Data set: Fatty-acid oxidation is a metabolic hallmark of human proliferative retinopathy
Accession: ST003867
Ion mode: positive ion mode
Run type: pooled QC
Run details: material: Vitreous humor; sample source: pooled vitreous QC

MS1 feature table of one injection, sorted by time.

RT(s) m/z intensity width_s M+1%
578 191.139 1.6e5 5 -
579 141.000 8.6e5 10 -
581 214.084 1.0e5 11 -
581 143.959 3.1e5 3 -
582 138.995 1.0e6 125 -
582 184.985 9.2e5 13 -
582 159.969 8.9e5 15 3
582 328.915 1.2e5 87 -
583 84.960 5.8e5 12 -
585 144.102 9.9e5 4 -
586 184.985 6.3e5 2 -
587 171.149 1.7e6 196 -
587 214.084 1.1e5 4 -
588 141.000 9.0e5 15 -
588 114.091 7.6e5 18 -
588 523.855 1.5e5 3 -
588 482.828 1.4e5 3 -
588 500.839 1.4e5 3 -
589 204.147 1.0e5 5 -
589 126.103 4.4e5 6 -
591 159.969 8.6e5 92 -
591 184.985 7.9e5 5 -
591 97.969 2.9e5 17 -
591 167.013 1.2e6 82 -
591 113.964 8.8e5 12 -
591 182.962 1.3e5 83 -
593 114.091 7.4e5 73 -
593 143.959 3.2e5 6 -
594 178.086 3.1e5 5 13
595 214.084 1.0e5 15 -
595 184.985 7.3e5 6 -
596 523.855 1.0e5 5 38
597 500.839 9.8e4 7 -
598 217.107 7.6e5 12 -
598 188.176 7.5e5 6 -
598 265.112 4.6e5 5 14
598 122.071 1.8e5 6 -
599 143.959 2.7e5 2 -
599 166.086 1.5e5 63 -
600 173.081 1.0e5 49 -
601 200.972 1.2e5 184 -
601 214.084 1.1e5 6 -
602 188.176 9.8e5 4 9
602 113.964 8.3e5 247 2
602 143.959 2.6e5 5 -
604 184.985 7.8e5 10 -
604 97.969 2.9e5 102 -
607 143.959 2.6e5 4 -
610 241.154 3.6e5 27 14
611 184.985 7.1e5 20 -
611 143.959 2.7e5 3 -
611 163.133 4.4e5 300 -
614 217.107 7.5e5 10 -
615 214.084 1.1e5 12 -
617 214.084 1.1e5 5 -
617 178.086 1.0e5 6 -
620 162.112 1.3e6 6 6
621 125.986 1.7e6 6 -
621 214.084 1.1e5 18 -
622 149.023 6.5e5 136 -
622 135.101 6.3e5 177 -
623 217.107 7.7e5 3 -
625 175.144 1.6e6 6 7
625 143.959 2.1e5 4 -
626 84.960 4.1e5 9 -
626 217.107 7.4e5 4 -
627 220.105 7.0e5 6 10
627 154.134 4.4e5 5 8
627 236.079 2.7e5 6 9
628 100.076 4.0e5 127 -
628 104.107 1.1e6 2 -
631 104.107 1.7e6 2 5
631 280.092 1.5e6 4 8
631 184.985 5.3e5 6 -
631 296.066 2.1e5 4 10
632 170.092 8.7e5 19 -
632 113.107 4.0e5 6 7
633 217.107 8.4e5 6 -
636 149.023 6.5e5 12 -
638 84.960 4.1e5 25 -
638 214.094 1.1e5 21 -
639 214.084 1.2e5 10 -
639 125.986 1.5e6 5 -
640 184.985 5.0e5 3 -
640 217.107 7.6e5 7 -
641 143.959 2.2e5 14 -
642 184.985 6.2e5 13 -
642 173.081 1.1e5 28 -
646 149.023 6.0e5 13 -
647 214.084 9.7e4 7 -
648 159.149 1.4e5 6 -
648 125.986 1.5e6 3 -
650 125.986 1.5e6 3 -
653 125.986 1.5e6 8 -
654 184.985 4.6e5 3 -
656 143.959 1.8e5 3 -
657 246.181 1.5e5 5 14
658 184.985 4.5e5 9 -
658 173.081 9.5e4 6 -
659 216.085 7.1e5 87 -
